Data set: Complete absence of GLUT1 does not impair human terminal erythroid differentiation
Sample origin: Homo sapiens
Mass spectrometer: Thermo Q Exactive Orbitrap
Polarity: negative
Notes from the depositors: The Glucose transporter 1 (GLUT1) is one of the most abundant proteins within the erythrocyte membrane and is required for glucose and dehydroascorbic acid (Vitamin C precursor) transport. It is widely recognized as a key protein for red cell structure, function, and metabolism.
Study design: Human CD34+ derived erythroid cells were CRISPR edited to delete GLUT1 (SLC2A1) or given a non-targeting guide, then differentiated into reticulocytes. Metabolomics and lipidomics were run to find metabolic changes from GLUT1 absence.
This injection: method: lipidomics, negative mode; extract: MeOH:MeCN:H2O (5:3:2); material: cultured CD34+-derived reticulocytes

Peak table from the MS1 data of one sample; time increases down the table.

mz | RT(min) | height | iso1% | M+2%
534.355 | 4.26 | 2.4e4 | - | -
413.086 | 4.26 | 1.8e4 | - | -
258.901 | 4.26 | 1.6e4 | - | -
344.078 | 4.27 | 5.6e4 | - | -
331.140 | 4.27 | 3.3e4 | - | -
135.894 | 4.27 | 3.2e4 | - | -
527.256 | 4.27 | 2.6e4 | - | -
401.218 | 4.27 | 2.5e4 | - | -
762.563 | 4.27 | 1.4e4 | - | -
239.078 | 4.28 | 1.1e5 | - | -
173.885 | 4.28 | 6.5e4 | - | -
366.221 | 4.28 | 2.4e4 | - | -
341.197 | 4.28 | 2.3e4 | - | -
330.292 | 4.28 | 2.2e4 | - | -
373.315 | 4.28 | 2.1e4 | - | -
594.123 | 4.28 | 1.5e4 | - | -
467.287 | 4.28 | 5.6e4 | - | -
502.209 | 4.28 | 3.2e4 | - | -
200.858 | 4.28 | 2.9e4 | - | -
695.300 | 4.28 | 1.9e4 | - | -
375.202 | 4.28 | 1.8e4 | - | -
194.877 | 4.28 | 1.8e4 | - | -
333.156 | 4.28 | 1.7e4 | - | -
135.920 | 4.28 | 1.6e4 | - | -
509.362 | 4.29 | 1.8e5 | 40 | -
171.888 | 4.29 | 9.4e4 | - | -
252.045 | 4.29 | 9.4e4 | - | -
365.265 | 4.29 | 8.5e4 | 23 | 33
425.185 | 4.29 | 3.9e4 | - | -
1158.171 | 4.29 | 2.6e4 | - | -
465.127 | 4.29 | 2.4e4 | - | -
519.391 | 4.29 | 2.0e4 | - | -
968.195 | 4.29 | 2.0e4 | - | -
481.303 | 4.29 | 1.8e4 | - | -
146.866 | 4.30 | 2.8e4 | - | -
130.995 | 4.30 | 2.4e4 | - | -
214.924 | 4.30 | 1.8e4 | - | -
166.834 | 4.30 | 1.1e5 | - | -
156.017 | 4.30 | 9.4e4 | - | -
227.023 | 4.30 | 3.1e4 | - | -
144.869 | 4.30 | 2.6e4 | - | -
438.108 | 4.30 | 2.3e4 | - | -
347.035 | 4.30 | 2.1e4 | - | -
183.138 | 4.30 | 1.8e4 | - | -
194.853 | 4.30 | 1.6e4 | - | -
250.048 | 4.31 | 1.4e5 | - | -
167.833 | 4.31 | 1.3e5 | - | -
145.865 | 4.31 | 3.8e4 | - | -
257.176 | 4.31 | 3.0e4 | - | -
254.042 | 4.31 | 1.8e4 | - | -
459.225 | 4.31 | 1.8e4 | - | -
413.155 | 4.32 | 1.4e5 | - | -
650.140 | 4.32 | 3.0e4 | - | -
271.192 | 4.32 | 2.4e4 | - | -
411.348 | 4.32 | 2.0e4 | - | -
385.187 | 4.32 | 1.9e4 | - | -
225.149 | 4.32 | 1.8e4 | - | -
453.169 | 4.32 | 7.5e4 | - | -
207.139 | 4.32 | 3.6e4 | - | -
187.061 | 4.32 | 3.4e4 | - | -
440.105 | 4.32 | 3.0e4 | - | -
285.135 | 4.32 | 2.9e4 | - | -
503.201 | 4.32 | 2.9e4 | - | -
393.148 | 4.32 | 2.6e4 | - | -
197.081 | 4.32 | 2.3e4 | - | -
587.340 | 4.32 | 2.3e4 | - | -
475.382 | 4.32 | 1.9e4 | - | -
375.294 | 4.32 | 1.8e4 | - | -
227.990 | 4.32 | 1.7e4 | - | -
468.290 | 4.32 | 1.6e4 | - | -
311.223 | 4.32 | 1.6e4 | - | -
325.166 | 4.32 | 1.5e4 | - | -
263.950 | 4.33 | 1.6e5 | - | -
239.096 | 4.33 | 4.7e4 | - | -
168.831 | 4.33 | 4.6e4 | - | -
391.317 | 4.33 | 4.3e4 | - | -
418.196 | 4.33 | 3.6e4 | - | -
701.334 | 4.33 | 2.9e4 | - | -
327.255 | 4.33 | 2.4e4 | - | -
761.391 | 4.33 | 2.4e4 | - | -
253.181 | 4.33 | 1.4e4 | - | -
215.902 | 4.33 | 1.4e4 | - | -
501.206 | 4.34 | 8.7e4 | - | -
200.904 | 4.34 | 6.4e4 | - | -
266.152 | 4.34 | 2.1e4 | - | -
167.071 | 4.34 | 1.8e4 | - | -
691.566 | 4.34 | 1.7e4 | - | -
397.224 | 4.34 | 1.5e4 | - | -
319.056 | 4.35 | 3.0e4 | - | -
299.114 | 4.35 | 2.1e4 | - | -
287.187 | 4.35 | 1.4e4 | - | -
453.205 | 4.35 | 8.0e4 | - | -
467.124 | 4.35 | 2.4e4 | - | -
308.007 | 4.35 | 2.3e4 | - | -
193.086 | 4.35 | 2.2e4 | - | -
277.145 | 4.35 | 2.1e4 | - | -
299.223 | 4.35 | 1.9e4 | - | -
191.107 | 4.35 | 1.7e4 | - | -
209.959 | 4.35 | 1.6e4 | - | -
285.098 | 4.35 | 1.5e4 | - | -
190.985 | 4.35 | 1.5e4 | - | -
415.198 | 4.36 | 2.2e4 | - | -
154.086 | 4.36 | 2.1e4 | - | -
285.171 | 4.36 | 2.1e4 | - | -
213.963 | 4.36 | 1.8e4 | - | -
649.010 | 4.36 | 1.7e4 | - | -
512.362 | 4.37 | 2.9e4 | - | -
534.134 | 4.37 | 1.9e4 | - | -
264.950 | 4.37 | 1.6e4 | - | -
153.102 | 4.37 | 1.4e4 | - | -
183.930 | 4.38 | 1.9e4 | - | -
246.895 | 4.38 | 1.7e4 | - | -
744.141 | 4.38 | 1.7e4 | - | -
391.286 | 4.38 | 4.3e4 | - | -
357.192 | 4.38 | 3.4e4 | - | -
471.261 | 4.38 | 2.1e4 | - | -
253.145 | 4.38 | 2.0e4 | - | -
453.396 | 4.38 | 1.9e4 | - | -
537.383 | 4.38 | 1.8e4 | - | -
381.338 | 4.39 | 2.4e4 | - | -
299.044 | 4.39 | 1.9e4 | - | -
381.374 | 4.39 | 1.7e4 | - | -
172.097 | 4.39 | 1.6e4 | - | -
412.162 | 4.40 | 1.1e5 | - | -
187.884 | 4.40 | 4.3e4 | - | -
376.185 | 4.40 | 2.2e4 | - | -
341.270 | 4.40 | 2.2e4 | - | -
269.103 | 4.40 | 2.1e4 | - | -
179.071 | 4.40 | 1.7e4 | - | -
489.250 | 4.41 | 6.0e4 | 31 | -
301.166 | 4.41 | 2.6e4 | - | -
243.087 | 4.41 | 2.2e4 | - | -
195.851 | 4.41 | 1.9e4 | - | -
225.186 | 4.41 | 1.8e4 | - | -
239.946 | 4.41 | 1.7e4 | - | -
369.192 | 4.41 | 1.6e4 | - | -
398.116 | 4.41 | 1.6e4 | - | -
465.432 | 4.41 | 1.5e4 | - | -
265.947 | 4.41 | 5.9e4 | - | -
168.989 | 4.41 | 3.6e4 | - | -
217.108 | 4.41 | 3.2e4 | - | -
301.130 | 4.41 | 2.8e4 | - | -
259.155 | 4.41 | 2.8e4 | - | -
431.229 | 4.41 | 2.6e4 | - | -
417.323 | 4.41 | 2.4e4 | - | -
341.161 | 4.41 | 2.0e4 | - | -
431.193 | 4.41 | 2.0e4 | - | -
162.939 | 4.42 | 3.6e4 | - | -
447.135 | 4.42 | 3.5e4 | - | -
283.192 | 4.42 | 2.6e4 | - | -
150.001 | 4.42 | 1.7e4 | - | -
361.187 | 4.42 | 1.6e4 | - | -
243.196 | 4.42 | 1.5e4 | - | -
455.203 | 4.43 | 2.9e4 | - | -
968.194 | 4.43 | 1.8e4 | - | -
291.160 | 4.43 | 1.7e4 | - | -
220.920 | 4.43 | 1.6e4 | - | -
191.107 | 4.43 | 1.6e4 | - | -
201.149 | 4.43 | 1.4e4 | - | -
207.070 | 4.43 | 1.4e4 | - | -
311.169 | 4.43 | 1.5e5 | - | -
313.166 | 4.43 | 3.5e4 | - | -
283.119 | 4.43 | 2.6e4 | - | -
297.135 | 4.43 | 2.3e4 | - | -
341.233 | 4.43 | 2.2e4 | - | -
302.148 | 4.43 | 1.9e4 | - | -
353.200 | 4.43 | 1.6e4 | - | -
229.108 | 4.44 | 3.8e4 | - | -
403.000 | 4.44 | 3.7e4 | - | -
201.076 | 4.44 | 3.3e4 | - | -
315.181 | 4.44 | 3.1e4 | - | -
281.125 | 4.44 | 2.1e4 | - | -
421.187 | 4.44 | 2.0e4 | - | -
255.160 | 4.44 | 1.9e4 | - | -
227.990 | 4.44 | 1.6e4 | - | -
337.237 | 4.44 | 1.5e4 | - | -
289.129 | 4.45 | 2.6e4 | - | -
403.198 | 4.45 | 2.3e4 | - | -
270.216 | 4.45 | 2.1e4 | - | -
289.032 | 4.45 | 1.8e4 | - | -
347.171 | 4.45 | 1.8e4 | - | -
194.853 | 4.45 | 1.6e4 | - | -
357.229 | 4.45 | 1.6e4 | - | -
429.124 | 4.45 | 2.0e4 | - | -
383.281 | 4.45 | 1.9e4 | - | -
355.177 | 4.45 | 1.9e4 | - | -
155.107 | 4.45 | 1.6e4 | - | -
199.097 | 4.46 | 4.1e4 | - | -
495.216 | 4.46 | 1.5e4 | - | -
325.185 | 4.47 | 1.6e5 | - | -
241.973 | 4.47 | 2.1e4 | - | -
317.197 | 4.47 | 1.8e4 | - | -
237.091 | 4.47 | 1.7e4 | - | -
303.145 | 4.47 | 1.7e4 | - | -
314.078 | 4.47 | 1.6e4 | - | -
1160.169 | 4.47 | 1.6e4 | - | -
355.213 | 4.47 | 1.5e4 | - | -
339.291 | 4.48 | 2.7e4 | - | -
373.315 | 4.48 | 1.7e4 | - | -
194.877 | 4.48 | 1.5e4 | - | -
211.170 | 4.48 | 1.5e4 | - | -
243.124 | 4.48 | 3.5e4 | - | -
145.864 | 4.48 | 2.8e4 | - | -
273.098 | 4.48 | 2.7e4 | - | -
317.125 | 4.48 | 2.0e4 | - | -
229.181 | 4.48 | 1.7e4 | - | -
267.161 | 4.48 | 1.5e4 | - | -
301.145 | 4.49 | 7.5e4 | - | -
241.108 | 4.49 | 5.2e4 | - | -
478.217 | 4.49 | 1.9e4 | - | -
245.903 | 4.49 | 1.6e4 | - | -
171.884 | 4.49 | 1.3e4 | - | -
437.209 | 4.50 | 6.1e4 | - | -
567.297 | 4.50 | 3.3e4 | - | -
375.294 | 4.50 | 1.9e4 | - | -
295.228 | 4.50 | 1.7e4 | - | -
327.218 | 4.50 | 1.6e4 | - | -
330.292 | 4.50 | 1.5e4 | - | -
219.875 | 4.50 | 1.5e4 | - | -
387.167 | 4.51 | 2.1e4 | - | -
254.042 | 4.51 | 1.8e4 | - | -
744.141 | 4.51 | 1.8e4 | - | -
215.902 | 4.51 | 1.7e4 | - | -
594.124 | 4.51 | 1.7e4 | - | -
425.364 | 4.51 | 1.7e4 | - | -
459.260 | 4.51 | 1.6e4 | - | -
241.145 | 4.52 | 2.9e4 | - | -
371.172 | 4.52 | 2.4e4 | - | -
269.140 | 4.52 | 2.1e4 | - | -
333.156 | 4.52 | 2.0e4 | - | -
423.385 | 4.52 | 1.9e4 | - | -
445.209 | 4.52 | 1.7e4 | - | -
399.203 | 4.52 | 1.7e4 | - | -
170.910 | 4.52 | 1.4e4 | - | -
286.000 | 4.52 | 3.4e4 | - | -
455.166 | 4.52 | 2.9e4 | - | -
567.007 | 4.52 | 2.7e4 | - | -
240.925 | 4.52 | 2.4e4 | - | -
362.045 | 4.52 | 2.3e4 | - | -
343.177 | 4.52 | 2.0e4 | - | -
431.193 | 4.52 | 1.8e4 | - | -
311.223 | 4.52 | 1.7e4 | - | -
341.270 | 4.52 | 1.6e4 | - | -
471.261 | 4.52 | 1.5e4 | - | -
438.177 | 4.53 | 5.5e4 | - | -
137.027 | 4.53 | 4.6e4 | - | -
385.187 | 4.53 | 2.3e4 | - | -
267.124 | 4.53 | 1.9e4 | - | -
649.010 | 4.53 | 1.8e4 | - | -
375.182 | 4.54 | 7.9e4 | - | -
343.140 | 4.54 | 2.5e4 | - | -
490.253 | 4.54 | 2.0e4 | - | -
413.219 | 4.54 | 1.8e4 | - | -
289.992 | 4.54 | 1.8e4 | - | -
876.147 | 4.54 | 1.6e4 | - | -
190.985 | 4.54 | 1.6e4 | - | -
339.200 | 4.54 | 9.0e4 | - | -
145.864 | 4.54 | 3.3e4 | - | -
429.213 | 4.54 | 2.5e4 | - | -
269.176 | 4.54 | 2.1e4 | - | -
615.298 | 4.54 | 1.6e4 | - | -
317.059 | 4.55 | 1.7e4 | - | -
347.172 | 4.55 | 1.6e4 | - | -
158.938 | 4.55 | 1.5e4 | - | -
131.070 | 4.55 | 1.4e4 | - | -
157.050 | 4.56 | 3.8e4 | - | -
287.114 | 4.56 | 3.8e4 | - | -
327.181 | 4.56 | 2.4e4 | - | -
297.280 | 4.56 | 2.3e4 | - | -
357.156 | 4.56 | 2.1e4 | - | -
399.239 | 4.56 | 1.5e4 | - | -
414.159 | 4.56 | 3.9e4 | - | -
299.187 | 4.56 | 2.9e4 | - | -
283.156 | 4.56 | 2.4e4 | - | -
225.113 | 4.56 | 2.3e4 | - | -
401.182 | 4.56 | 2.0e4 | - | -
302.148 | 4.56 | 1.6e4 | - | -
201.149 | 4.56 | 1.6e4 | - | -
223.984 | 4.56 | 1.6e4 | - | -
459.224 | 4.57 | 1.9e4 | - | -
213.963 | 4.57 | 1.7e4 | - | -
194.853 | 4.57 | 1.7e4 | - | -
417.192 | 4.58 | 1.3e5 | - | -
526.253 | 4.58 | 1.0e5 | - | -
221.081 | 4.58 | 4.1e4 | - | -
209.085 | 4.58 | 3.5e4 | - | -
429.249 | 4.58 | 1.5e4 | - | -
369.192 | 4.58 | 1.5e4 | - | -
551.033 | 4.59 | 2.6e4 | - | -
227.092 | 4.60 | 2.9e4 | - | -
719.344 | 4.60 | 2.7e4 | - | -
397.333 | 4.60 | 2.3e4 | - | -
317.161 | 4.61 | 3.8e4 | - | -
337.023 | 4.61 | 1.8e4 | - | -
132.867 | 4.61 | 1.5e4 | - | -
299.150 | 4.61 | 3.8e4 | - | -
433.209 | 4.61 | 1.7e4 | - | -
347.035 | 4.61 | 1.6e4 | - | -
170.910 | 4.61 | 1.5e4 | - | -
465.432 | 4.61 | 1.4e4 | - | -
299.044 | 4.61 | 1.3e4 | - | -
373.315 | 4.62 | 1.7e4 | - | -
172.097 | 4.62 | 1.5e4 | - | -
166.993 | 4.63 | 7.1e4 | - | -
285.207 | 4.63 | 3.0e4 | - | -
331.177 | 4.63 | 2.8e4 | - | -
1157.170 | 4.63 | 2.1e4 | - | -
375.167 | 4.63 | 2.0e4 | - | -
461.240 | 4.63 | 1.6e4 | - | -
534.355 | 4.63 | 1.5e4 | - | -
359.208 | 4.63 | 1.5e4 | - | -
227.990 | 4.63 | 1.5e4 | - | -
477.214 | 4.64 | 6.5e4 | - | -
327.218 | 4.64 | 1.7e4 | - | -
325.166 | 4.64 | 1.5e4 | - | -
478.253 | 4.64 | 1.1e5 | - | -
485.004 | 4.64 | 2.7e4 | - | -
287.150 | 4.64 | 2.4e4 | - | -
417.213 | 4.64 | 2.4e4 | - | -
333.156 | 4.64 | 1.9e4 | - | -
167.071 | 4.64 | 1.7e4 | - | -
223.984 | 4.64 | 1.6e4 | - | -
347.172 | 4.64 | 1.5e4 | - | -
237.091 | 4.64 | 1.5e4 | - | -
359.172 | 4.65 | 3.1e4 | - | -
215.165 | 4.65 | 2.3e4 | - | -
393.945 | 4.65 | 2.1e4 | - | -
329.197 | 4.65 | 1.4e4 | - | -
259.119 | 4.66 | 3.9e4 | - | -
375.202 | 4.66 | 1.6e4 | - | -
303.145 | 4.66 | 1.6e4 | - | -
227.973 | 4.66 | 1.5e4 | - | -
353.200 | 4.66 | 1.5e4 | - | -
361.187 | 4.66 | 1.4e4 | - | -
167.037 | 4.66 | 1.3e4 | - | -
255.088 | 4.67 | 2.3e4 | - | -
259.082 | 4.67 | 2.3e4 | - | -
479.256 | 4.67 | 2.2e4 | - | -
288.031 | 4.67 | 1.4e5 | - | -
335.026 | 4.67 | 2.3e4 | - | -
649.010 | 4.67 | 1.8e4 | - | -
399.203 | 4.67 | 1.8e4 | - | -
337.023 | 4.67 | 1.7e4 | - | -
267.124 | 4.67 | 1.6e4 | - | -
197.807 | 4.67 | 1.4e4 | - | -
389.218 | 4.67 | 1.4e4 | - | -
271.155 | 4.68 | 2.1e4 | - | -
243.968 | 4.68 | 2.1e4 | - | -
245.984 | 4.68 | 1.7e4 | - | -
429.055 | 4.68 | 1.4e4 | - | -
218.922 | 4.69 | 4.1e4 | - | -
221.971 | 4.69 | 2.4e4 | - | -
401.073 | 4.69 | 1.5e4 | - | -
280.024 | 4.69 | 2.7e4 | - | -
373.151 | 4.69 | 1.6e4 | - | -
241.973 | 4.70 | 1.7e4 | - | -
198.907 | 4.71 | 1.8e5 | - | -
244.965 | 4.71 | 9.6e4 | - | -
206.974 | 4.71 | 5.1e4 | - | -
257.947 | 4.71 | 3.7e4 | - | -
375.294 | 4.71 | 1.5e4 | - | -
191.858 | 4.72 | 1.9e5 | - | -
182.929 | 4.72 | 1.8e5 | 13 | 48
193.853 | 4.72 | 8.3e4 | - | -
143.867 | 4.72 | 6.4e4 | - | -
155.910 | 4.72 | 4.9e4 | - | -
213.926 | 4.72 | 4.6e4 | - | -
157.907 | 4.72 | 3.8e4 | - | -
145.864 | 4.72 | 3.5e4 | - | -
179.955 | 4.72 | 3.0e4 | - | -
377.086 | 4.72 | 2.7e4 | - | -
194.877 | 4.72 | 2.2e4 | - | -
195.851 | 4.72 | 2.1e4 | - | -
249.817 | 4.72 | 2.0e4 | - | -
215.902 | 4.72 | 1.9e4 | - | -
1160.169 | 4.72 | 1.8e4 | - | -
229.072 | 4.72 | 1.6e4 | - | -
247.820 | 4.72 | 1.3e4 | - | -
218.876 | 4.72 | 2.0e5 | - | -
192.958 | 4.72 | 1.8e5 | - | -
242.966 | 4.72 | 1.4e5 | - | -
211.929 | 4.72 | 1.2e5 | - | -
174.828 | 4.72 | 1.2e5 | - | -
212.927 | 4.72 | 7.3e4 | - | -
195.933 | 4.72 | 7.0e4 | - | -
176.980 | 4.72 | 6.8e4 | - | -
220.873 | 4.72 | 6.4e4 | - | -
194.955 | 4.72 | 5.6e4 | - | -
204.924 | 4.72 | 5.0e4 | - | -
176.825 | 4.72 | 4.6e4 | - | -
222.952 | 4.72 | 4.6e4 | - | -
204.000 | 4.72 | 4.3e4 | - | -
197.906 | 4.72 | 3.9e4 | - | -
186.886 | 4.72 | 3.8e4 | - | -
213.906 | 4.72 | 3.8e4 | - | -
178.978 | 4.72 | 3.7e4 | - | -
434.219 | 4.72 | 3.7e4 | - | -
214.903 | 4.72 | 3.2e4 | - | -
249.892 | 4.72 | 2.7e4 | - | -
188.883 | 4.72 | 2.7e4 | - | -
